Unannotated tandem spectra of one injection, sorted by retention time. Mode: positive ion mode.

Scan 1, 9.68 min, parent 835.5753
   peak_mz  intensity
=====================
   87.0425         52
  101.0937         54
  117.0904        132
  157.1207         84
  175.1347         75
  186.1269         93
  200.1200        130
  215.1707         89
  287.1916         52
  322.2188         56
  337.0988         83
  354.2286         54
  372.2415         64
  429.2867         59
  621.1089         55
  663.5345         84
  668.5486         51
  777.5027         52
  782.8648         52
  783.5344        207
  783.8774        157
  784.5386         66
  814.5453        119
  832.3502         59
  832.6907         56
  833.0922        121
  833.6104        410
  835.5803        999

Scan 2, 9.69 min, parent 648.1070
   peak_mz  intensity
=====================
   81.0306         54
  115.0761         29
  117.0911        107
  157.1107         30
  175.1320         52
  185.1160         22
  233.1758         25
  244.1686         57
  247.8298         28
  255.1583         23
  267.1732         45
  273.1853         24
  286.1911         48
  291.2174         35
  305.8726         67
  337.1041        999
  338.0598         42
  338.1069        163
  339.1136         36
  400.2672         52
  409.2682         38
  503.3128         23
  561.3299         22
  641.1134         32
  645.5104         48
  646.4295         47
  646.4882         35
  648.1066        898

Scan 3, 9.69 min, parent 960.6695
   peak_mz  intensity
=====================
   99.0848         15
  117.0913         33
  215.1422         25
  233.1745         18
  313.2056         19
  331.2003         16
  337.1028         31
  447.2907         18
  621.4312         24
  679.4608         40
  737.5033         34
  793.4817         19
  795.5463         19
  853.5851         22
  872.5684         18
  909.6174         23
  911.6369         22
  930.6029         16
  931.6274         20
  950.6716         17
  956.3382         35
  956.7239         19
  957.1763         20
  957.6832         97
  958.1762        123
  958.6882        208
  959.0465         19
  960.6661        999

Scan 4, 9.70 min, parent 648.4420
   peak_mz  intensity
=====================
   81.0298         21
  115.0763         22
  117.0903         64
  175.1308         49
  186.1231         33
  215.1432         23
  233.1737         26
  244.1629         32
  247.8269         48
  267.1784         37
  302.2083         25
  305.8755         24
  325.2163         22
  337.1039        999
  338.1053         98
  380.2367         23
  383.2700         24
  389.2521         22
  409.2704         23
  409.7777         24
  429.2847         23
  621.4208         26
  641.1228         24
  646.1243         28
  646.4368         65
  646.7822         44
  646.9361         32
  648.4423        970

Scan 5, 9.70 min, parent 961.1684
   peak_mz  intensity
=====================
   81.0302         13
   87.0419         21
   99.0795         21
  157.1227         13
  175.1328         21
  243.1629         15
  337.1035         14
  505.3351         16
  679.4613         30
  680.4494         17
  737.4964         14
  792.5941         22
  793.5292         17
  795.5391         33
  853.5818         25
  912.6329         13
  930.6181         17
  957.1819         26
  957.6140         16
  957.6805         23
  957.9879         17
  958.1870         93
  958.3379         13
  958.6885        158
  959.1899         93
  959.4755         14
  959.6607        204
  961.1693        999

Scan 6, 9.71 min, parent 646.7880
   peak_mz  intensity
=====================
   99.0802         98
  101.0962         88
  117.0908        150
  157.1234         61
  186.1263        115
  215.1434         67
  233.1755         76
  244.1669         76
  247.8277         56
  267.1774        161
  273.1733         79
  305.8677         55
  337.0640         50
  337.1022        999
  338.0988         82
  351.2237         52
  389.2574        109
  409.2618         67
  438.2945         62
  467.3038         51
  467.8073         68
  496.3253         64
  505.3384        100
  564.3778         54
  619.3968         57
  621.4188        105
  646.7869        151

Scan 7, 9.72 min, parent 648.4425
   peak_mz  intensity
=====================
   81.0307         28
   99.0806         32
  101.0974         20
  117.0906        110
  175.1325         35
  186.1249         46
  215.1437         39
  233.1733         34
  244.1668         29
  247.8318         19
  267.1776         37
  273.1736         19
  302.7084         18
  305.8697         22
  325.2223         18
  337.1048        520
  338.1083         55
  351.2240         22
  363.9151         21
  409.2609         17
  447.2922         30
  608.4274         23
  641.1136         18
  645.7824         19
  646.4561         22
  646.8034         18
  646.9351         24
  648.4432        999

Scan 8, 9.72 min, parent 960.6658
   peak_mz  intensity
=====================
  117.0911         32
  175.1345         21
  273.1808         11
  331.2083          9
  337.1000         16
  371.2394         13
  447.2867         17
  505.3306         15
  545.3694         13
  563.3762         25
  619.4134         14
  621.4056         11
  622.4230         12
  679.4628         14
  680.4626         25
  737.5029         29
  793.5250         13
  795.5413         15
  853.6000         14
  854.5839         11
  911.6165         14
  921.6139          9
  957.1739         27
  957.6780         46
  957.9039         10
  958.1898        164
  958.6899        128
  960.6657        999

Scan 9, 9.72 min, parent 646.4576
   peak_mz  intensity
=====================
   81.0308        123
   99.0806        152
  117.0919        241
  175.1306        202
  186.1271        182
  215.1411        104
  247.8309         89
  248.1631         80
  267.1772        172
  273.1855        167
  331.2319         93
  337.1028        999
  351.2241         76
  380.2439        154
  438.7837         78
  445.2834         77
  447.2961        155
  505.3370         79
  563.3875         98
  608.4173         81
  621.4144         80
  643.4926         89
  646.4653        135

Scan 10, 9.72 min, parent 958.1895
   peak_mz  intensity
=====================
   87.0427        218
   99.0806        231
  115.0750        209
  117.0908        427
  175.1329        297
  337.1032        109
  389.2574        126
  447.2967        115
  505.3275        144
  621.4210        366
  679.4642        146
  680.4545        120
  719.5209        113
  737.5013        139
  738.5120        210
  795.5374        155
  796.5607        120
  853.5927        157
  854.6137        133
  911.6326        179
  912.6292        109
  954.6894        115
  955.1945        140
  955.7144        196
  956.2208        131
  956.3426        115
  956.6459        115
  958.1945        999

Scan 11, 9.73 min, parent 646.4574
   peak_mz  intensity
=====================
   81.0313        271
   99.0787        215
  101.0964        174
  115.0737        164
  117.0925        238
  157.1069        185
  157.1201        140
  175.1318        265
  186.1255        284
  215.1454        319
  233.1732        130
  244.1671        270
  247.8324        345
  267.1800        192
  273.1871        176
  306.2121        205
  331.2266        180
  337.1045        999
  380.2412        130
  389.2472        164
  438.2814        158
  447.2947        241
  505.3315        151
  525.3513        126
  621.4214        243

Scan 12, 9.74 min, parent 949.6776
   peak_mz  intensity
=====================
  101.0940         76
  117.0905        334
  157.1239        108
  175.1333        217
  215.1460         74
  233.1759        139
  244.1644        138
  291.2162         70
  299.7298        100
  302.2080        241
  331.2406         86
  360.2547        117
  389.2514         69
  447.2968         91
  505.3378        113
  561.3604        103
  563.3879         82
  621.4141        132
  679.4689        134
  795.5435        138
  796.5516         89
  923.1357         81
  945.6473        791
  946.1468        999
  946.6494        700
  947.1475        254
  947.6493        131
  947.7092         88

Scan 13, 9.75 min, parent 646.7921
   peak_mz  intensity
=====================
   81.0328        159
   99.0813        207
  101.0961        137
  117.0908        360
  175.1338        175
  186.1231        181
  215.1444        173
  233.1767        180
  244.1642        212
  247.8347        358
  267.1760        321
  273.1894        320
  302.2093        193
  305.8739        150
  313.2004        137
  325.2172        193
  337.1051        999
  338.1120        157
  383.2664        141
  389.2499        286
  409.2639        199
  438.2909        161
  447.2925        194
  467.3098        133
  505.3349        184
  563.3781        338
  621.4153        216
  646.7894        305

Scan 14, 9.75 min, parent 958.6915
   peak_mz  intensity
=====================
   87.0454         60
   99.0811         69
  117.0900        185
  175.1322         94
  244.1661         75
  291.2161         66
  313.2017        115
  331.2119         59
  389.2544         88
  447.2918        105
  505.3304        158
  563.3740        119
  564.3848         60
  621.4221        180
  679.4543        119
  680.4646         72
  737.5004        179
  738.5113         65
  793.5299         51
  795.5453        159
  796.5438        129
  853.5873        223
  911.6644         56
  949.6795         87
  955.7226         89
  956.7244        102
  957.1694        100
  958.6948        999

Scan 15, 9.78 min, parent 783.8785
   peak_mz  intensity
=====================
   87.0446         51
  157.1221         34
  175.1335         68
  264.1828         37
  267.1819         26
  305.8758         27
  313.2010         36
  325.2174         29
  371.2454         28
  389.2500         52
  409.2665         38
  447.2970         44
  467.3069         34
  496.8466         45
  503.3252         34
  505.3307         26
  525.3500         51
  621.4170         33
  679.4699         42
  737.4858         31
  780.5681         27
  781.2084         81
  781.5431         81
  781.6379         46
  781.8885        267
  782.2148        187
  783.8724        999

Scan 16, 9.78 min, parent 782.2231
   peak_mz  intensity
=====================
   87.0432        665
   99.0823        311
  117.0878        263
  175.1289        389
  187.0355        256
  337.1020        250
  363.9193        282
  371.2397        227
  389.2480        480
  438.2880        201
  467.3147        308
  487.3314        208
  496.3353        289
  525.3546        529
  563.3740        444
  583.3991        243
  679.4659        269
  737.5043        402
  778.5325        269
  779.5153        331
  779.5430        354
  779.9026        243
  780.5351        367
  780.5739        318
  782.2147        999

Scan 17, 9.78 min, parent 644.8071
   peak_mz  intensity
=====================
   81.0304        435
   99.0809        457
  117.0908        999
  157.1202        344
  175.1321        396
  186.1242        751
  215.1454        684
  233.1745        334
  244.1660        406
  247.8304        728
  248.1663        382
  267.1751        448
  273.1846        468
  305.8690        514
  306.2041        332
  325.2173        457
  380.2469        538
  389.2505        689
  438.2889        716
  438.7899        335
  447.2913        819
  448.2900        329
  467.3074        505
  505.3350        551
  525.3496        396
  554.3691        300
  563.3781        490
  621.4182        381

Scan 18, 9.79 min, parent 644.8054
   peak_mz  intensity
=====================
   81.0311        597
   99.0816        412
  101.0962        402
  117.0897        964
  175.1331        875
  186.1236        727
  215.1450        601
  244.1665        382
  247.8329        461
  248.1618        471
  267.1797        948
  273.1902        445
  302.2083        503
  305.8757        483
  325.2182        621
  331.2117        471
  371.2393        426
  380.2462        837
  389.2465        505
  409.2675        688
  409.7665        613
  438.7886        390
  447.2905        916
  467.3077        599
  505.3343        999
  563.3732        842
  564.3875        392
  621.4116        688

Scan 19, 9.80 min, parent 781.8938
   peak_mz  intensity
=====================
   87.0428        428
  101.0960        256
  117.0904        670
  186.1233        224
  203.1282        242
  234.1742        204
  325.2169        268
  364.2442        218
  383.2670        233
  389.2538        291
  409.2706        352
  496.3347        338
  505.3412        256
  525.3622        408
  554.3723        300
  563.3909        242
  622.4354        349
  679.4627        361
  737.4957        256
  738.4997        245
  779.5170        422
  779.5664        297
  780.2464        285
  781.8831        999

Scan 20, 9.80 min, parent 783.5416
   peak_mz  intensity
=====================
   87.0430         47
  101.0959         35
  117.0918         57
  157.1035         31
  175.1317         39
  244.1633         29
  267.1769         25
  383.2670         35
  438.2924         45
  447.2985         39
  467.3066         37
  525.3474         39
  525.8606         27
  563.3867         30
  612.9131         30
  621.4203         34
  737.5024         59
  776.2098         30
  776.5584         29
  779.5077         43
  779.5844         29
  780.5259         29
  780.5720         35
  781.2083         65
  781.5376        115
  781.8868        254
  783.5421        999

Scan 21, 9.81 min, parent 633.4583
   peak_mz  intensity
=====================
   87.0427        228
  101.0956        189
  108.0867        398
  117.0900        999
  137.1037        312
  157.1216        181
  166.1289        278
  173.1222        161
  175.1335        904
  186.1229        186
  215.1435        465
  233.1712        295
  244.1697        462
  264.1697        153
  273.1905        147
  319.1849        348
  332.3141        153
  365.1326        150
  389.2512        242
  429.2977        142
  447.2923        270
  456.3211        142
  505.3325        306
  563.3846        353
  629.7800        184
  631.4019        448
  631.4949        473
  631.5818        220

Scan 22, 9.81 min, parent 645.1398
   peak_mz  intensity
=====================
   81.0308        467
   99.0810        662
  117.0907        833
  157.1060        331
  175.1327        669
  186.1244        525
  215.1443        488
  233.1732        322
  244.1638        380
  247.8300        757
  267.1772        622
  273.1882        509
  302.2057        467
  305.8728        664
  313.2017        310
  331.2165        385
  371.2403        319
  380.2477        368
  389.2527        898
  409.2686        450
  438.2864        600
  438.7926        333
  447.2956        999
  467.3079        384
  496.3254        384
  505.3387        563
  563.3787        692
  621.4179        617

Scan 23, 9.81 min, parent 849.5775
   peak_mz  intensity
=====================
   81.0307         57
   87.0450         58
  101.0949         41
  253.0886         36
  264.1848         70
  372.2432         44
  496.3102         33
  565.3907         33
  623.6971         32
  630.4042         41
  748.4890         54
  777.0273         39
  797.5547         41
  805.5599         36
  825.9207         43
  826.5828         73
  826.6288         55
  827.0729         70
  827.5620         35
  827.6579         39
  845.6027         93
  846.0809         69
  846.5696         57
  847.1022        203
  847.5966        262
  847.6935         36
  847.9142         35
  849.5764        999

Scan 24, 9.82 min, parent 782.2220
   peak_mz  intensity
=====================
   87.0437        294
  101.0918        179
  117.0928        169
  175.1317        217
  306.2070        161
  325.2186        325
  344.8994        155
  438.2867        128
  505.3387        147
  525.3488        184
  525.8499        161
  563.3702        119
  737.5096        175
  778.5351        145
  779.5202        233
  780.2307        164
  780.5631        447
  782.2239        999

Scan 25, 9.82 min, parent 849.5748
   peak_mz  intensity
=====================
   87.0445        131
   99.0798        133
  177.1197         64
  215.1625         94
  231.1639         44
  355.2929         47
  447.3039         54
  466.8352         45
  565.4088         54
  648.4381         45
  679.5319         47
  805.5208         93
  807.9980         61
  826.5662        159
  827.0748        127
  827.5815         58
  845.0858         75
  845.5047         49
  845.5979        146
  845.6730         48
  846.0919        105
  846.5585         48
  846.6562         76
  847.0875        195
  847.6065        250
  847.6696        115
  847.7410         53
  849.5757        999

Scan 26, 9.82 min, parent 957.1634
   peak_mz  intensity
=====================
   81.0301        319
   87.0445        739
   99.0817        393
  115.0740        260
  117.0918        455
  157.1257        316
  175.1325        509
  233.1746        239
  331.2239        239
  389.2523        358
  447.2905        468
  505.3374        574
  506.3404        187
  563.3745        504
  621.4174        848
  622.4206        442
  679.4669        595
  680.4715        278
  737.5027        653
  738.5104        420
  795.5419        843
  796.5524        220
  853.5811        544
  854.5964        317
  911.6319        471
  937.1444        331
  950.1798        211
  957.1602        999

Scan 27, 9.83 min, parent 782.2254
   peak_mz  intensity
=====================
   87.0420        200
   99.0801        255
  117.0902        304
  244.1610        175
  247.8315        137
  255.1562        123
  302.2043        126
  305.8736        148
  325.2191        223
  351.2295        122
  363.9118        137
  421.9608        123
  496.8318        128
  505.3354        149
  554.3680        168
  554.8691        147
  621.4136        131
  679.4605        170
  779.5079        185
  780.5212        157
  780.5746        211
  782.2213        999

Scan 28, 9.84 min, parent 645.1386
   peak_mz  intensity
=====================
   81.0306        536
   87.0432        335
   99.0804        434
  117.0904        601
  157.1036        420
  175.1358        411
  215.1448        293
  247.8308        672
  248.1699        354
  267.1777        999
  273.1824        292
  286.8578        342
  302.2087        352
  305.8682        465
  325.2199        300
  331.2103        279
  380.2453        406
  389.2541        617
  409.2647        379
  409.7723        342
  438.2839        298
  447.3008        652
  467.3095        563
  496.3317        298
  505.3334        393
  525.3590        366
  563.3831        715
  621.4162        855

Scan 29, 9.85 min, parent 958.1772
   peak_mz  intensity
=====================
   81.0296         58
   87.0437        260
  117.0891         69
  175.1338         65
  203.1263         65
  233.1763         68
  389.2528        133
  447.2922        144
  505.3389        141
  563.3776        128
  621.4168        214
  622.4167         84
  679.4600        186
  680.4659         92
  737.5032        224
  738.5058         89
  739.5096         73
  795.5463        234
  853.5823        158
  854.5936         69
  911.6246        193
  936.6409        136
  937.1432        196
  937.6277         95
  955.1791         88
  955.7015        120
  956.2082        107
  958.1887        999

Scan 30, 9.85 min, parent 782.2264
   peak_mz  intensity
=====================
   87.0425        175
   99.0779        155
  117.0915        159
  124.0894        208
  157.1205        148
  255.1599        192
  306.2089        159
  325.2217        256
  364.2482        162
  389.2479        178
  438.2899        275
  447.2915        327
  496.3279        355
  505.3262        182
  554.3818        201
  563.3784        145
  612.4056        222
  612.9094        155
  679.4652        194
  680.4527        168
  737.4999        185
  776.5531        270
  779.4990        302
  782.2247        999

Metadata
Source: Homo sapiens
MS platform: maXis
Study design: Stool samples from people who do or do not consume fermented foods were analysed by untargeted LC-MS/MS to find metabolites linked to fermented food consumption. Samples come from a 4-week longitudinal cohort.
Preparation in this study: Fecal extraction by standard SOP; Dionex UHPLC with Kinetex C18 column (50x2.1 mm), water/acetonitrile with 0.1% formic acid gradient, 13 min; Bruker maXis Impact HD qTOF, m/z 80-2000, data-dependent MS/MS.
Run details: material: feces
Data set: Danone fermentation study
Repository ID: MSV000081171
